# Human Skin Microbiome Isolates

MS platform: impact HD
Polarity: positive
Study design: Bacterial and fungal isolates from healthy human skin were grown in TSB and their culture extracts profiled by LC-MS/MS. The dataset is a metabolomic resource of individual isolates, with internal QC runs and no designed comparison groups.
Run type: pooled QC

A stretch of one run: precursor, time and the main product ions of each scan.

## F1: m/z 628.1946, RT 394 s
73.014 10
167.035 9
223.048 49
224.048 16
225.028 29
266.987 10
281.039 15
284.997 57
285.999 12
286.997 9
297.068 7
299.052 52
300.052 15
301.050 9
355.062 100
356.061 42
357.058 21
359.020 27
360.020 9
371.094 18
372.090 10
429.084 8

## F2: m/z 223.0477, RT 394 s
151.003 6
164.967 7
178.944 5
190.983 68
191.983 8
192.984 9
207.015 100
208.019 15
208.995 99
209.994 19
210.993 8
214.970 7

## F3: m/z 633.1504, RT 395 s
167.034 1
223.048 2
224.049 2
225.041 1
227.025 1
266.986 1
268.982 1
284.997 2
285.997 1
286.996 1
299.051 3
300.052 2
301.047 3
355.061 3
356.064 2
357.060 5
358.058 1
359.019 1
360.022 1
361.016 1
373.091 1
633.150 100

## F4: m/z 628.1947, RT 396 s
73.014 10
167.034 8
223.047 53
224.049 12
225.028 27
266.987 12
281.040 16
284.997 50
285.998 10
286.997 8
299.051 56
300.053 17
301.049 8
303.010 8
355.061 100
356.062 41
357.059 22
359.020 29
360.021 7
361.018 7
371.094 20
372.093 8

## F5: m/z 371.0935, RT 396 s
73.014 27
91.027 6
149.022 11
167.033 13
225.030 7
250.954 5
266.985 42
267.986 9
268.966 30
269.970 8
281.039 14
283.020 18
284.019 7
284.998 100
286.000 16
286.997 9
299.051 42
300.049 6
301.051 10
303.011 8
355.060 13
368.419 13

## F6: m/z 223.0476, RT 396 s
132.988 9
151.006 6
164.964 6
169.016 10
190.981 51
191.982 6
192.978 6
196.958 5
207.016 48
208.995 100
209.997 9
210.994 6

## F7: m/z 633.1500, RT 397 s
73.014 1
223.050 3
224.050 2
225.035 3
226.026 1
227.024 1
236.110 1
267.986 2
268.987 2
281.045 1
284.995 3
286.997 2
287.999 1
297.073 1
299.052 4
301.042 2
355.058 3
356.064 3
357.062 5
361.019 3
373.079 1
633.150 100

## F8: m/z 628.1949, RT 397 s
73.016 29
223.047 92
225.026 55
255.216 38
269.239 25
282.040 22
283.250 46
284.998 45
297.266 18
299.051 91
300.053 24
303.013 26
341.001 18
355.064 100
356.061 62
357.056 31
360.024 25
371.090 19
429.084 20
625.033 85
625.291 22
626.581 22

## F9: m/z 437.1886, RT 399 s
303.110 5
435.267 6
437.187 100

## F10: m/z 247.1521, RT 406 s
83.029 5
98.033 2
107.031 9
120.057 6
124.061 100
125.062 3
148.065 18
154.051 4
165.093 11
245.131 2

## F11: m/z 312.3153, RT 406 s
88.046 13
102.064 14
116.083 7
237.094 5
312.315 100

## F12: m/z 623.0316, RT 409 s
269.923 5
287.936 4
289.932 7
291.927 4
331.946 12
351.951 8
353.945 4
393.964 21
413.971 12
415.967 12
455.983 19
457.979 6
475.990 22
477.985 36
478.982 4
540.004 96
541.006 8
558.015 33
623.031 100

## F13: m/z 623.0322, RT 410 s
269.925 5
289.932 7
291.927 5
331.944 11
351.951 9
353.948 4
373.957 4
393.964 21
395.959 4
413.970 13
415.967 15
455.984 19
457.979 6
475.991 23
477.985 37
540.004 98
541.005 9
558.015 32
623.032 100

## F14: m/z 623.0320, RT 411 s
269.924 4
287.937 4
289.931 7
290.916 5
291.928 5
331.944 12
351.951 9
353.946 4
373.957 5
393.964 25
395.959 4
413.971 15
415.967 14
455.983 20
457.977 6
475.990 24
477.985 38
478.985 4
540.003 100
541.005 9
558.015 32
623.031 95

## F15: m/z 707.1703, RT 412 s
167.033 1
194.986 3
223.048 2
225.044 1
284.997 2
286.996 1
299.050 3
300.051 2
301.049 2
355.061 4
356.060 4
357.059 6
358.062 1
359.020 2
360.019 2
361.016 2
371.093 1
373.090 1
431.083 2
537.484 3
538.490 1
707.170 100

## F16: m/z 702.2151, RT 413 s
149.022 8
194.985 12
223.048 42
224.048 10
225.027 20
266.987 7
281.042 7
284.998 30
297.071 9
299.051 45
300.053 12
341.010 12
355.061 100
356.063 34
357.059 18
359.020 48
360.021 15
361.019 8
371.093 24
373.078 9
429.081 22
430.083 9

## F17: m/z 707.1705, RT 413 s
167.034 1
194.984 1
223.047 2
224.049 1
225.028 1
284.996 1
285.999 1
286.994 1
299.052 3
300.053 1
301.049 3
355.063 4
356.063 3
357.059 5
358.063 2
359.019 2
360.020 1
361.019 2
373.091 1
431.082 2
537.485 1
707.169 100

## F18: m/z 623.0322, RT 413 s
269.924 6
289.931 6
331.945 10
351.952 9
353.946 5
393.964 22
413.971 13
415.967 16
455.983 18
457.979 7
475.990 22
477.985 34
540.004 100
541.008 10
558.015 31
623.031 93

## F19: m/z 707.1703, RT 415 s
73.014 1
167.034 1
194.984 1
223.048 3
224.049 1
225.031 2
284.997 2
285.998 1
286.995 1
299.052 3
300.052 2
301.049 2
355.061 5
356.061 3
357.060 5
358.062 1
359.022 2
360.022 2
361.018 3
373.090 1
431.082 1
707.170 100

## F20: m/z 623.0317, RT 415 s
269.924 4
289.931 7
329.949 4
331.945 12
351.951 8
353.948 4
393.965 22
413.971 13
415.965 14
455.983 17
457.978 6
475.990 21
477.986 37
540.004 97
541.005 8
558.015 32
623.031 100

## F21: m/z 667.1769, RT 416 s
73.014 10
149.022 19
167.034 16
221.068 12
225.028 34
239.081 22
266.988 9
283.251 36
284.997 21
285.999 9
299.052 16
311.283 37
341.007 25
342.007 14
343.001 9
355.061 29
356.064 11
359.020 100
360.021 38
361.018 22
429.084 20
430.081 12

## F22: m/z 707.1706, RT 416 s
167.034 1
223.047 3
224.050 1
225.042 2
284.998 2
285.997 1
286.996 2
299.050 4
300.053 2
301.047 2
355.061 4
356.060 3
357.059 6
358.063 1
359.019 2
360.020 1
361.017 3
371.094 1
373.092 1
431.079 2
537.488 1
707.170 100

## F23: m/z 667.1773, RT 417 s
73.014 17
149.022 22
167.034 36
221.068 19
225.028 46
239.079 44
283.251 83
284.255 16
284.997 23
299.049 29
311.284 89
312.287 19
341.008 23
355.059 44
359.020 100
360.021 36
361.019 19
429.086 23
430.081 14
495.266 21
496.264 33
523.470 16

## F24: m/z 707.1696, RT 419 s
171.042 3
184.869 3
194.984 28
198.956 4
225.049 4
284.998 2
299.052 3
355.063 2
356.065 3
357.060 12
361.016 3
509.455 2
510.465 3
532.450 2
537.486 15
538.481 6
607.393 4
704.487 3
705.384 3
705.451 3
705.615 3
707.169 100

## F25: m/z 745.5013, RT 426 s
109.072 4
194.985 100
195.991 8
367.163 3
551.502 27
552.498 6
573.486 6
574.493 3
603.537 5
605.543 4
622.036 4
685.439 5
686.433 3
745.497 14

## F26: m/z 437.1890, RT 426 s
137.034 7
173.002 13
293.156 6
435.263 5
437.189 100

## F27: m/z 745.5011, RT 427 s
97.071 2
194.984 100
195.992 5
551.502 17
552.511 7
573.482 5
605.540 3
685.433 3
745.501 16

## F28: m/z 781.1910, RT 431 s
167.036 2
223.047 5
224.047 2
225.046 3
281.043 3
284.998 4
286.993 3
299.052 8
300.047 3
301.049 4
355.062 10
356.064 9
357.060 11
358.059 4
359.022 4
360.019 3
361.020 6
372.092 3
373.089 4
430.088 2
431.081 3
781.190 100

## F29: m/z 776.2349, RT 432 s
167.035 14
223.048 33
225.031 9
281.040 12
284.998 27
297.070 11
299.051 49
300.051 15
301.049 8
341.010 12
355.061 100
356.062 37
357.060 18
359.020 42
360.018 14
361.019 9
371.094 35
372.096 13
429.082 27
430.083 12
431.082 7
445.111 7

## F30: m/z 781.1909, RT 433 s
223.047 6
224.048 2
284.998 5
285.999 2
286.997 3
299.051 8
300.052 4
301.049 3
355.061 10
356.062 7
357.060 11
358.063 3
359.020 6
360.021 3
361.019 5
371.094 2
372.094 2
373.091 3
429.089 2
430.083 2
431.082 2
781.191 100

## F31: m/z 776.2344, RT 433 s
167.035 8
223.048 28
224.049 8
225.028 12
281.039 14
284.998 21
297.070 9
299.051 52
300.050 12
301.050 10
341.009 12
355.062 100
356.062 34
357.059 19
359.020 40
360.022 17
361.018 8
371.093 32
372.094 11
373.087 8
429.083 21
430.086 10

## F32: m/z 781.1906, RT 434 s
223.048 4
224.049 2
225.032 3
284.998 3
285.998 2
286.996 2
299.050 8
300.053 4
301.049 4
355.062 12
356.063 8
357.060 11
358.059 3
359.020 5
360.021 4
361.020 5
371.093 3
372.095 2
373.090 3
429.085 2
431.081 3
781.190 100

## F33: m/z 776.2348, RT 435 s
167.035 7
223.048 29
225.028 10
281.038 11
284.998 24
297.071 9
299.051 49
300.051 12
301.048 8
341.007 11
355.061 100
356.062 35
357.058 18
359.021 37
360.022 13
361.018 7
371.093 28
372.095 10
373.082 9
429.083 20
430.084 8
445.114 8

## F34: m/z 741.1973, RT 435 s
147.043 10
149.022 25
167.035 29
194.986 25
221.070 11
225.027 21
239.081 27
281.039 33
282.037 8
284.997 12
299.051 100
300.052 22
301.050 16
341.010 10
344.968 10
355.062 19
359.019 47
360.023 15
361.018 10
415.032 21
416.033 11
739.450 10

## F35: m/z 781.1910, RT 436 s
167.034 2
223.048 6
224.048 3
281.038 2
284.997 5
286.996 3
299.051 8
300.051 4
301.049 4
355.061 14
356.063 9
357.060 12
358.060 4
359.021 7
360.020 4
361.018 6
371.093 4
372.092 3
373.090 3
430.085 2
431.080 3
781.190 100

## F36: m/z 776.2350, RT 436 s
149.022 8
223.048 31
224.048 7
225.028 10
281.039 12
284.997 23
297.071 11
299.051 48
300.052 12
301.050 7
341.008 11
355.061 100
356.062 30
357.059 20
359.020 40
360.020 10
361.019 7
371.093 29
372.094 13
373.087 8
429.083 19
430.084 12

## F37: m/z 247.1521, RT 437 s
65.999 2
83.031 3
107.033 12
120.052 2
124.062 100
125.064 9
148.064 23
154.049 5
165.094 9

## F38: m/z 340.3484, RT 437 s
69.036 3
81.037 4
83.055 5
88.045 4
97.072 4
102.064 5
116.081 6
128.082 4
256.249 10
284.282 3
338.271 4
340.349 100

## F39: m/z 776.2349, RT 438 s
167.035 8
223.047 23
225.029 9
281.040 10
284.997 18
297.071 7
299.051 45
300.052 9
301.050 8
341.009 8
355.061 100
356.063 31
357.061 18
359.020 38
360.021 8
361.017 6
371.095 21
372.094 6
373.086 9
415.033 7
429.082 17
430.083 7

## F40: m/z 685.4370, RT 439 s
311.286 1
685.437 100

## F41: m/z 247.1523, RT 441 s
66.001 2
83.030 7
88.046 2
107.033 9
120.054 4
124.062 100
125.065 5
148.064 25
149.060 2
154.052 2
165.093 10
172.093 2

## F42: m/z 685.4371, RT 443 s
311.286 2
685.437 100

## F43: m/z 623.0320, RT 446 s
125.966 4
269.924 4
287.934 5
289.932 9
291.928 4
331.945 13
351.951 10
353.948 5
373.957 4
393.964 27
395.961 5
413.971 15
415.967 15
455.983 19
457.980 6
475.991 21
477.985 41
478.987 4
540.003 100
541.008 9
558.015 35
623.032 91

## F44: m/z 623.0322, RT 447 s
125.965 4
269.925 5
287.936 5
289.932 8
290.914 4
331.945 12
333.941 6
351.952 9
353.949 4
373.958 5
393.964 22
395.960 6
413.971 13
415.966 16
455.983 20
457.977 8
475.991 23
477.986 38
540.005 100
541.009 8
558.016 35
623.032 94

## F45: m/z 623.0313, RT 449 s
125.965 5
269.922 5
287.934 5
289.932 8
290.916 5
329.947 5
331.945 12
351.952 9
353.949 5
373.956 5
393.964 25
413.971 16
415.967 16
455.983 22
457.979 7
475.989 23
477.986 43
478.983 5
540.004 100
541.008 10
558.015 34
623.032 87

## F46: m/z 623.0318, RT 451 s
125.966 5
269.925 4
289.931 9
290.916 5
291.927 4
309.941 4
329.947 5
331.945 11
351.952 10
353.947 5
393.964 27
395.962 5
413.971 15
415.967 13
455.984 19
457.980 6
475.989 21
477.986 38
540.004 100
541.006 10
558.014 34
623.031 99

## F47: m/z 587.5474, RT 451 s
190.884 3
437.187 4
558.016 12
585.309 3
587.548 100

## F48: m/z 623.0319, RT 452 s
269.924 5
289.931 9
290.916 5
291.925 6
329.950 5
331.945 14
351.953 11
353.949 6
373.957 5
393.964 26
395.961 5
413.973 13
415.966 16
455.984 21
457.978 8
475.991 25
477.986 43
478.982 5
540.004 100
541.008 11
558.016 40
623.032 97

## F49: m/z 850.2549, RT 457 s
167.035 7
223.048 22
225.028 9
281.039 9
284.997 19
297.070 9
299.051 38
300.052 10
341.008 9
355.062 100
356.062 39
357.060 23
359.021 34
360.021 10
361.019 7
371.092 34
372.094 12
373.087 8
429.084 24
430.085 11
431.085 8
445.115 11

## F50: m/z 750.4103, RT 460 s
194.983 2
195.986 1
196.980 1
198.957 4
207.083 1
350.799 1
437.188 1
553.500 1
653.330 1
654.429 2
693.348 1
709.273 2
709.383 100
710.094 2
710.385 51
711.385 44
712.381 20
713.396 4
747.507 1

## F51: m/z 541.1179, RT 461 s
167.034 6
169.033 6
184.870 4
196.973 3
209.062 4
223.066 4
239.082 4
256.247 10
257.257 4
281.047 4
282.039 4
282.269 3
283.249 5
284.283 11
299.050 6
300.050 6
301.047 10
311.285 16
371.155 4
417.024 6
539.281 4
541.119 100

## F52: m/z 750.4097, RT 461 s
184.869 2
194.985 3
198.956 4
437.181 3
654.428 2
693.345 3
695.353 3
709.382 100
710.385 43
711.381 55
712.381 21
713.398 2
747.502 2

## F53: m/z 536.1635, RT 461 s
147.042 17
149.022 34
167.036 26
168.032 6
223.047 6
225.029 7
239.081 15
256.251 7
281.040 33
282.039 7
282.266 9
283.030 6
299.050 100
300.051 37
301.050 17
344.970 20
345.966 7
346.968 6
359.021 9
415.033 18
416.032 6
417.026 6

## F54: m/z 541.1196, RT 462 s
147.044 2
149.021 3
150.022 2
167.033 2
168.037 2
169.032 2
256.251 8
281.038 3
282.036 2
282.266 3
283.255 2
284.281 4
299.050 7
300.049 7
301.049 6
302.048 2
311.283 5
312.285 2
346.967 2
417.032 2
418.031 2
541.117 100

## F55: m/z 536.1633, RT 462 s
73.014 6
147.042 10
149.022 28
167.035 27
168.035 5
223.047 12
225.029 11
239.079 11
281.037 30
282.041 8
282.265 6
283.021 5
299.051 100
300.052 29
301.052 16
326.958 8
344.968 17
345.970 11
346.965 6
359.022 9
415.029 14
416.031 9

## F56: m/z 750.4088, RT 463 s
184.869 1
194.983 3
198.955 5
666.422 2
693.354 4
695.370 2
709.383 100
710.386 46
711.381 59
712.385 23
713.390 3
750.403 2

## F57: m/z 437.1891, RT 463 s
179.088 6
191.049 5
195.086 6
435.223 7
437.188 100

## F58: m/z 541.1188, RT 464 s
149.022 5
167.035 5
169.032 3
239.078 2
241.081 2
256.249 7
281.041 2
282.039 2
283.035 3
283.266 2
284.035 2
284.284 4
299.051 7
300.051 4
301.048 9
302.049 3
311.285 4
344.964 2
346.963 2
347.959 2
417.031 3
541.119 100

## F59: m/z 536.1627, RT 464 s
147.042 15
149.022 26
167.034 29
221.068 5
223.047 6
225.025 8
239.078 9
281.039 44
282.038 15
282.268 6
283.036 8
299.050 100
300.052 28
301.051 16
326.955 8
341.009 5
344.967 22
345.965 6
359.020 14
360.018 7
415.031 20
416.031 9

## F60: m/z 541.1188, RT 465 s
147.042 2
149.022 3
167.034 3
169.035 2
225.029 1
240.083 1
256.250 2
281.039 2
282.038 3
283.042 2
284.038 2
284.282 2
299.050 6
300.051 6
301.049 9
302.050 4
311.283 4
344.969 2
346.966 3
361.012 2
417.030 1
541.118 100

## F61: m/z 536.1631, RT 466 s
73.014 5
147.043 13
149.022 19
167.034 26
223.048 6
225.026 9
239.080 10
281.040 32
282.040 9
283.033 6
299.050 100
300.052 32
301.049 15
302.051 5
326.957 7
341.005 6
344.968 21
346.969 5
359.019 16
360.020 4
415.032 19
416.032 17

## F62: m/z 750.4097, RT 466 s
194.984 4
197.911 1
198.957 5
437.193 1
579.203 1
693.351 5
694.348 2
709.382 100
710.298 1
710.387 46
711.382 62
712.383 17
713.380 4
714.394 1
750.407 1

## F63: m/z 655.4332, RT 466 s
107.940 5
196.973 3
251.113 4
255.122 5
269.232 3
283.250 14
297.269 6
311.282 12
417.237 4
445.267 34
446.272 6
460.291 100
461.295 31
462.293 3
478.301 4
537.489 5
559.466 5
655.432 99
